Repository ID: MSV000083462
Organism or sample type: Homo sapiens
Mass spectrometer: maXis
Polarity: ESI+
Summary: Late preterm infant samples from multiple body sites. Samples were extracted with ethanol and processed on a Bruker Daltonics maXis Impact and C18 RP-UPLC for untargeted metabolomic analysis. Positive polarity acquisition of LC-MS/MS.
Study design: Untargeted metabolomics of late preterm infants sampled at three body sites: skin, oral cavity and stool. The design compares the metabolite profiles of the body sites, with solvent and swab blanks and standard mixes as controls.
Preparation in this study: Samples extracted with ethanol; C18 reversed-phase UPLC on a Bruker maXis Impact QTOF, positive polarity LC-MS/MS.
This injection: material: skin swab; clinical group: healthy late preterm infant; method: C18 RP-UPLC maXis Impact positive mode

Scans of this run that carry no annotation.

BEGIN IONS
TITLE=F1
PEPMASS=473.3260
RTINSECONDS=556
249.0720 23
250.0747 4
251.0493 3
305.1347 55
306.1360 10
307.1151 3
337.1098 3
361.1982 100
362.2008 27
363.1921 6
417.2632 22
418.2672 7
END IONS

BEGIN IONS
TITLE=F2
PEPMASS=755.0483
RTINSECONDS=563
117.0921 21
157.1067 17
175.1370 26
186.1268 21
215.1452 16
367.1109 17
389.2556 25
447.2998 27
505.3439 38
563.3882 24
621.4306 18
679.4705 21
737.5154 16
753.5024 100
END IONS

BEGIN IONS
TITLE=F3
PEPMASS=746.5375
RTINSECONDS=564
115.0765 35
117.0920 82
175.1352 55
186.1263 37
233.1793 39
389.2567 99
447.3003 100
505.3424 96
563.3841 76
621.4246 68
622.4332 32
679.4691 52
737.5071 42
744.8531 52
END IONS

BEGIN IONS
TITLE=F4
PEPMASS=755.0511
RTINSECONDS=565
117.0911 32
175.1392 20
185.1168 18
186.1294 32
389.2532 37
445.3223 24
447.2993 26
505.3431 29
506.3490 18
563.3895 19
621.4296 29
679.4673 23
737.5101 26
753.5059 100
END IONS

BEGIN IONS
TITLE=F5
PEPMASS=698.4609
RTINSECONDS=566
108.0860 4
337.1068 7
384.3297 14
401.3587 4
665.6085 6
675.4535 7
675.9561 7
698.4606 100
END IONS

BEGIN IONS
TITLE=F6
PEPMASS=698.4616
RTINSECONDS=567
115.0697 5
175.1310 4
337.1086 5
384.3318 10
385.3381 7
401.3558 8
675.4484 8
675.9569 8
698.4589 100
END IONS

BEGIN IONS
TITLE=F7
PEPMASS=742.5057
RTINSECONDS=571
99.0805 5
115.0752 7
117.0933 10
157.1212 5
175.1360 6
233.1767 6
331.2167 6
389.2475 8
445.2880 7
563.3931 5
621.4280 7
679.4742 5
737.5072 6
742.5027 100
END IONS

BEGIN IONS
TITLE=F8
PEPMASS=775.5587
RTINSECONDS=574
115.0757 33
117.0918 73
157.1213 35
175.1341 50
233.1789 37
313.2032 37
331.2138 28
389.2560 71
447.3000 100
505.3404 74
563.3855 71
621.4279 72
679.4700 57
737.5104 52
END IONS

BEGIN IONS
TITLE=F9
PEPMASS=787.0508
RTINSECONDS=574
117.0915 2
175.1337 2
186.1275 1
389.2605 2
447.2990 2
448.3018 1
505.3455 2
563.3943 1
621.4247 2
677.4625 1
679.4772 1
737.5152 2
785.5425 12
787.0500 100
END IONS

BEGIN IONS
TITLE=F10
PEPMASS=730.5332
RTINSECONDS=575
108.0882 13
115.0757 11
117.0917 16
137.1089 12
233.1737 10
447.3000 9
505.3433 8
621.4180 9
704.4784 9
726.8513 7
727.4805 100
727.9800 83
728.4865 42
728.9857 15
END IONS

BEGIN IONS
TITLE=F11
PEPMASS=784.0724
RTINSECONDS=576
117.0930 68
175.1366 45
233.1781 44
389.2578 30
447.2973 100
505.3386 35
563.3859 80
564.3860 40
621.4237 55
679.4762 50
725.5001 42
725.8362 99
726.1702 48
737.5106 57
END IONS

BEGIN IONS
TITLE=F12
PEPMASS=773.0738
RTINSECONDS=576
115.0767 42
117.0936 70
157.1227 27
175.1350 57
186.1275 27
233.1808 29
331.2122 29
389.2569 70
447.3004 100
505.3405 75
563.3815 70
621.4279 57
679.4681 47
737.5116 40
END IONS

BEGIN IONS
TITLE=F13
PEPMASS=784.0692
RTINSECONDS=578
115.0737 44
117.0924 97
157.1060 66
175.1360 100
186.1232 49
337.1103 47
389.2561 75
447.2958 50
505.3409 47
563.3823 93
679.4681 61
725.5163 56
725.8393 58
726.1700 69
END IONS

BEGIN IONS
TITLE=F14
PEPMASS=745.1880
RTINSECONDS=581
87.0449 4
99.0829 3
117.0945 6
409.2735 3
438.2876 6
438.7907 3
447.2962 4
496.3411 4
505.3488 3
525.3570 6
554.3843 4
679.4764 3
743.0150 5
745.1858 100
END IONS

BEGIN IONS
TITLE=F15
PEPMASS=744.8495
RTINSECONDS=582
117.0922 5
337.1098 5
389.2590 5
438.2927 6
467.8110 4
583.4100 4
664.0451 4
702.4491 4
744.8507 100
END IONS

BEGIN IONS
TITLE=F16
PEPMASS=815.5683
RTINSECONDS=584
99.0808 2
117.0930 1
175.1349 2
186.1286 2
337.1086 4
338.1128 1
389.2567 2
496.3344 2
505.3468 2
563.3807 2
621.4300 1
679.4586 2
795.5464 1
815.5712 100
END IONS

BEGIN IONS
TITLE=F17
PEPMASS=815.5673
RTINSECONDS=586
117.0914 1
157.1033 2
175.1364 1
186.1221 1
337.1091 1
389.2589 1
447.3001 2
505.3412 2
506.3376 1
563.3925 1
621.4233 2
679.4678 2
737.5104 2
815.5679 100
END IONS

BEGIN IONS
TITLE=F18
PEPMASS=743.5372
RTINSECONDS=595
117.0915 100
157.1259 65
175.1369 84
233.1802 59
381.2554 90
409.2779 78
438.2861 84
447.2851 62
467.3169 97
467.8156 87
505.3348 58
554.3792 68
679.4600 58
737.5303 75
END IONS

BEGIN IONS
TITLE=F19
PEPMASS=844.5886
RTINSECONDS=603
117.0890 2
157.1062 2
175.1386 2
337.1080 2
447.2958 2
505.3400 3
563.3787 2
621.4237 2
737.5211 2
842.6003 1
844.5877 100
END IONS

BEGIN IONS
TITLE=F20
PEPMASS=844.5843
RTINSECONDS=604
337.1093 4
447.3076 2
563.3841 2
621.4276 2
680.4656 2
795.5504 2
844.5873 100
END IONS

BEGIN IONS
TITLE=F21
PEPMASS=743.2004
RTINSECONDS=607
99.0804 63
175.1322 100
186.1272 70
232.1126 72
337.1133 71
389.2532 56
409.2652 97
467.3121 86
467.8164 63
496.3474 69
497.3408 56
505.3323 60
525.3577 58
END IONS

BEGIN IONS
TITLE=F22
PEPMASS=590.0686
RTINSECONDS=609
174.0727 4
203.1022 4
232.1160 4
447.2963 3
563.3931 3
590.0689 100
END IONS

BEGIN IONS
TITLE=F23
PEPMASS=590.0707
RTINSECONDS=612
99.0804 1
117.0894 2
174.0727 1
175.1385 1
203.0985 2
233.1125 2
247.0522 1
447.3091 1
590.0703 100
END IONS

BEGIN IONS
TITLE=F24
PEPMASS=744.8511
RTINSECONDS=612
87.0422 5
117.0903 5
175.1295 6
233.1801 4
380.2505 3
389.2571 4
409.2697 4
496.3377 3
496.8300 5
505.3368 3
583.4070 3
664.0408 3
737.5034 5
744.8488 100
END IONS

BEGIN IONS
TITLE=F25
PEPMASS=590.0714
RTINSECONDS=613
99.0826 1
155.0827 1
174.0717 3
209.0369 1
232.1130 2
233.1168 1
247.0530 2
261.1320 1
447.3022 1
467.3147 1
505.3382 2
539.2689 1
563.3702 2
590.0690 100
END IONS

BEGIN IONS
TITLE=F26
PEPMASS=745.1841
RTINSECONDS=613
87.0448 4
99.0815 4
117.0896 11
175.1344 4
232.1144 4
233.1754 4
409.2769 5
438.2916 4
554.3719 5
563.3931 3
745.1849 100
END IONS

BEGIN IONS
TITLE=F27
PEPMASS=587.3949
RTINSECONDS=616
174.0721 44
232.1190 100
261.1340 86
307.1139 43
409.2800 61
447.2987 71
558.0276 70
END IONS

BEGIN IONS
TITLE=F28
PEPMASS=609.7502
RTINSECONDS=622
155.0800 2
157.1037 2
175.0725 2
175.1343 2
203.0914 3
204.0951 3
232.1170 2
365.1549 1
389.2549 2
390.2604 2
447.2963 3
467.3162 3
505.3425 1
609.7507 100
END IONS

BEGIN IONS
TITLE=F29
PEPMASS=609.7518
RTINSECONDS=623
117.0914 2
155.0773 1
174.0733 1
203.0935 2
232.1183 1
233.1177 1
331.2130 1
389.2558 3
447.2948 2
496.8402 1
505.3394 1
563.3678 1
564.3934 1
609.7513 100
END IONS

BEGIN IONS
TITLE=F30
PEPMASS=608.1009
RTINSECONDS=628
117.0912 59
155.0805 45
174.0715 73
175.0737 42
203.0950 60
232.1184 56
233.1187 41
249.0666 35
409.2718 40
447.2954 56
448.3034 39
505.3339 44
563.3858 100
605.1027 35
END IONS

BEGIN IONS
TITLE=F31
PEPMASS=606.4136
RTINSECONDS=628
117.0920 96
175.1360 51
203.0946 100
204.0924 81
232.1131 72
233.1153 51
261.1364 62
389.2586 80
447.3008 82
467.8143 58
496.8317 64
505.3359 68
554.3831 52
563.3885 59
END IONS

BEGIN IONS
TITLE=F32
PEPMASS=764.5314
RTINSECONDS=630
175.1366 4
203.0915 4
290.1588 4
409.2741 5
447.2991 6
467.3131 8
496.3298 6
525.3577 11
764.5323 100
END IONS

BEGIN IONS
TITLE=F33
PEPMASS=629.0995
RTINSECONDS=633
117.0923 3
174.0764 2
203.0942 3
268.8793 3
286.8853 2
313.2115 3
331.2125 3
447.2952 3
505.3400 3
554.4205 2
561.3676 2
563.3777 2
621.4279 2
629.0988 100
END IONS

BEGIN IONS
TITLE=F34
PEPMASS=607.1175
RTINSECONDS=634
87.0457 56
99.0809 49
117.0916 100
157.1062 37
175.1354 64
233.1750 33
605.4070 27
END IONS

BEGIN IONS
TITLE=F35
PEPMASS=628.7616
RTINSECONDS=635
117.0914 2
174.0720 3
203.0947 2
286.8846 2
313.2021 2
389.2515 2
409.2764 2
438.2912 2
447.3015 3
467.3164 2
505.3442 2
563.3814 2
621.4107 1
628.7645 100
END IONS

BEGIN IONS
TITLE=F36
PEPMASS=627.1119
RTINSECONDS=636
232.1165 8
233.1782 8
380.2502 7
389.2561 11
409.2740 8
447.2918 7
496.3311 8
505.3446 9
542.0192 9
563.3849 8
621.4269 11
623.0349 10
624.0376 100
625.0423 14
END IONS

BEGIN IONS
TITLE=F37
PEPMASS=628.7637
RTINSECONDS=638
154.0565 1
174.0742 1
203.0949 2
232.1163 2
389.2543 2
409.2752 2
438.2878 2
447.2982 3
467.3174 1
496.3347 2
505.3349 2
563.3787 2
621.4253 2
628.7632 100
END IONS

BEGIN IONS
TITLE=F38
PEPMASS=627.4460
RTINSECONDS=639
117.0918 18
174.0728 14
232.1193 13
261.1393 13
438.2939 13
447.3000 16
467.3077 11
467.8153 10
496.3298 18
505.3373 16
621.4210 13
624.0395 100
624.3815 11
625.0375 18
END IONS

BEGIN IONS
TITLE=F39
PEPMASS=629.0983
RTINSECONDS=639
175.1335 2
232.1175 1
233.1131 1
371.2418 1
380.2515 2
389.2572 2
409.2708 2
438.2900 1
447.3017 3
467.3065 1
505.3463 2
563.3787 2
621.4195 2
629.0978 100
END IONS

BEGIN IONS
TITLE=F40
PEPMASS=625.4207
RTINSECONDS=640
393.9737 2
475.9982 3
477.9939 4
540.0104 11
558.0194 4
622.0336 100
623.0356 24
END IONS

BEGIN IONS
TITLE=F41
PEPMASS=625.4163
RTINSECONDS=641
393.9756 2
455.9911 2
475.9984 3
477.9924 4
540.0106 12
541.0153 2
558.0208 4
622.0332 100
623.0366 23
END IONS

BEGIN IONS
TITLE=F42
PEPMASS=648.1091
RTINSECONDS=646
331.2178 2
337.1086 45
338.1109 10
409.2667 3
447.3050 3
467.3259 3
505.3399 4
563.3813 4
648.1112 100
END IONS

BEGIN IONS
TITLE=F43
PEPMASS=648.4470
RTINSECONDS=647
117.0898 2
186.1243 2
337.1072 38
338.1184 6
389.2561 2
409.2599 2
438.2917 2
447.3007 2
467.3076 2
505.3375 2
563.3820 5
648.4434 100
END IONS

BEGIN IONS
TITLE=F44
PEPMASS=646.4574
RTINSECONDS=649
117.0891 27
249.0660 15
337.1094 100
389.2526 25
409.2709 31
438.2914 28
438.7906 15
447.3006 28
467.3095 17
505.3390 29
506.3448 18
525.3517 26
563.3832 18
621.4225 21
END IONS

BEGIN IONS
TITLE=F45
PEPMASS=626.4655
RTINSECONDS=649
117.0912 3
477.0045 2
477.9919 3
478.9890 3
541.0125 9
542.0137 3
559.0226 3
622.0316 3
623.0357 100
623.3790 6
624.0344 30
624.3874 2
END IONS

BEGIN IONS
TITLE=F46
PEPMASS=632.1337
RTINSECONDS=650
108.0866 36
115.0750 17
117.0915 28
137.1061 16
175.1340 17
286.8858 15
389.2550 14
447.2977 16
505.3394 18
563.3834 15
628.7613 66
629.0977 100
629.4355 50
629.7671 16
END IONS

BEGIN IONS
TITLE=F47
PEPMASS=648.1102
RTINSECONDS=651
117.0915 2
337.1072 11
338.1118 2
380.2484 2
389.2564 3
438.2927 3
447.2958 1
467.3132 3
496.3295 1
505.3405 2
525.3484 1
563.3822 2
621.4277 2
648.1098 100
END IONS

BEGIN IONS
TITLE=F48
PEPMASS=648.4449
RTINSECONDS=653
117.0913 2
337.1080 7
380.2505 2
389.2530 2
409.2717 3
438.2895 2
447.2968 2
467.3150 1
467.8150 1
496.3390 2
505.3420 2
563.3818 2
621.4286 2
648.4453 100
END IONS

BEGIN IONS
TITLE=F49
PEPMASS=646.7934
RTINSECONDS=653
157.1042 38
175.1348 45
337.1066 100
380.2450 68
389.2541 62
409.2738 43
438.2906 56
438.7922 66
447.2989 89
467.3146 51
496.3357 42
505.3391 66
563.3819 71
621.4166 57
END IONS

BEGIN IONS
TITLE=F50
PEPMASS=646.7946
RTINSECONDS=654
117.0923 33
175.1330 36
337.1082 100
351.2241 47
380.2493 67
389.2531 71
409.2676 61
438.2889 81
447.2958 84
467.3117 44
496.3325 81
505.3366 64
563.3829 66
621.4237 71
END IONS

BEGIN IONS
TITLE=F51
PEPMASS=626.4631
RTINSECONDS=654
99.0790 3
117.0924 4
157.1224 2
175.1353 2
233.1741 2
476.9990 2
540.0123 3
541.0117 11
559.0272 3
622.0319 2
623.0350 100
623.3776 5
624.0342 23
END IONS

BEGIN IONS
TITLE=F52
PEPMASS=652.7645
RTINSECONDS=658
99.0788 5
108.0876 4
247.0503 3
337.1092 100
338.1091 16
563.3842 7
564.3909 3
621.4207 4
648.4567 4
648.7801 12
649.1155 46
649.4459 38
649.7823 18
650.1161 4
END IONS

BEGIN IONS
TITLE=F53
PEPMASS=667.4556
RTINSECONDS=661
380.7553 3
438.2881 5
438.7961 3
447.2858 3
563.3815 3
667.4539 100
END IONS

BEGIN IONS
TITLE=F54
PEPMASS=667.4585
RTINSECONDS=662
115.0740 2
117.0920 2
175.0726 2
342.2175 2
380.2468 3
389.2534 2
409.2675 4
438.2948 2
467.3142 2
505.3399 3
554.3757 2
563.3779 3
621.4266 4
667.4557 100
END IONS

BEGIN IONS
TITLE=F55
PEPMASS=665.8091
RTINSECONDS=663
117.0891 62
157.1193 66
390.2645 47
409.2748 63
409.7779 42
438.2867 92
447.2967 100
467.3103 68
467.8076 62
496.3316 61
505.3333 61
563.3751 77
621.4243 48
663.4699 86
END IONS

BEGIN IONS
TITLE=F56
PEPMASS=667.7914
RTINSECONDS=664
117.0914 2
331.2105 2
380.2476 2
389.2595 1
409.2712 5
438.2886 2
447.2996 3
467.3133 2
467.8174 2
505.3391 4
525.3493 2
563.3799 2
621.4174 3
667.7911 100
END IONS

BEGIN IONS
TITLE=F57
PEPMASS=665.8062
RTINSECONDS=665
117.0886 57
175.1339 49
232.1191 42
380.2493 46
389.2545 100
409.2688 64
438.2965 70
447.2955 62
467.3115 68
496.3346 50
505.3409 51
563.3850 76
621.4221 93
663.4714 43
END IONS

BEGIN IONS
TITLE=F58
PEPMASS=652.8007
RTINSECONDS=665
108.0855 14
117.0914 9
137.1068 12
157.1186 7
175.1343 8
233.1730 5
337.0541 5
337.1078 100
338.1091 16
389.2550 8
447.2941 11
505.3386 6
563.3734 6
649.4409 12
END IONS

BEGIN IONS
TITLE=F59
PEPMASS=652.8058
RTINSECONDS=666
108.0850 18
117.0900 21
137.1068 7
157.1222 10
166.1292 8
175.1363 10
337.1078 100
338.1070 15
389.2511 11
505.3346 8
563.3871 10
621.4163 9
649.1074 8
649.4439 10
END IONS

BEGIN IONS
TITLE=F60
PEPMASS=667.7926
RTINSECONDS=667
117.0910 1
313.2005 1
389.2505 2
409.2693 2
438.2932 3
438.7954 1
447.2977 2
467.3135 2
496.3326 3
505.3323 2
525.3563 2
563.3807 2
621.4249 2
667.7911 100
END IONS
